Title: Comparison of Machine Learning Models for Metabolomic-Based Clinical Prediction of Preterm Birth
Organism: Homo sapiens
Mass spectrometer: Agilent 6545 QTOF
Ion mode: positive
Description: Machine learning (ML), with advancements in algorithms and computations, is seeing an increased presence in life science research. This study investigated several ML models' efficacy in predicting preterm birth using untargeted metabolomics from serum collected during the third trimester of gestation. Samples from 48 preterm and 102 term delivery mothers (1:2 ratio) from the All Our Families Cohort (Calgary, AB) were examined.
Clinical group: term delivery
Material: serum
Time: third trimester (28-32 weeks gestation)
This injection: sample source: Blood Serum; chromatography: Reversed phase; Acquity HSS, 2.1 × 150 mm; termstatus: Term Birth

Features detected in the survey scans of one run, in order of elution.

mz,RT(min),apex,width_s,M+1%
202.978,14.74,6.1e2,12,-
126.967,14.75,3.3e3,12,-
91.008,14.75,1.7e3,8,-
92.006,14.75,1.1e3,8,-
147.952,14.75,6.6e2,12,-
285.911,14.75,6.4e2,14,-
160.949,14.76,2.8e3,11,-
138.980,14.76,1.1e3,8,-
78.999,14.76,9.1e2,9,-
125.972,14.76,7.3e2,13,-
102.954,14.76,7.0e2,10,-
74.938,14.76,5.4e2,12,-
85.941,14.76,3.1e3,11,-
101.964,14.76,2.1e3,15,-
124.964,14.76,2.0e3,8,-
142.991,14.76,1.7e3,13,-
84.945,14.76,1.5e3,12,-
128.963,14.76,1.2e3,14,-
113.947,14.76,1.0e3,13,-
71.990,14.76,7.2e2,7,-
86.941,14.76,6.2e2,16,-
116.971,14.76,5.9e2,17,-
75.945,14.76,5.2e2,14,-
111.020,14.77,1.4e3,10,-
57.934,14.77,8.4e2,11,-
70.495,14.77,6.8e2,6,-
286.905,14.77,1.6e3,12,24
92.503,14.77,1.3e3,8,-
252.972,14.77,6.8e2,23,-
162.944,14.78,1.1e3,11,-
116.952,14.79,1.7e3,11,-
614.533,14.83,8.5e2,11,-
263.236,14.84,5.0e2,10,-
281.247,14.85,3.1e3,6,17
317.268,14.85,1.3e3,8,23
299.257,14.86,8.8e2,6,-
758.219,14.86,6.0e2,16,-
759.220,14.87,5.0e2,16,-
597.506,14.90,5.0e2,16,-
654.430,14.94,9.9e2,13,-
619.489,14.95,2.2e3,13,37
653.426,14.96,2.6e3,13,-
655.423,14.96,1.1e3,13,39
924.013,16.75,2.7e3,56,-
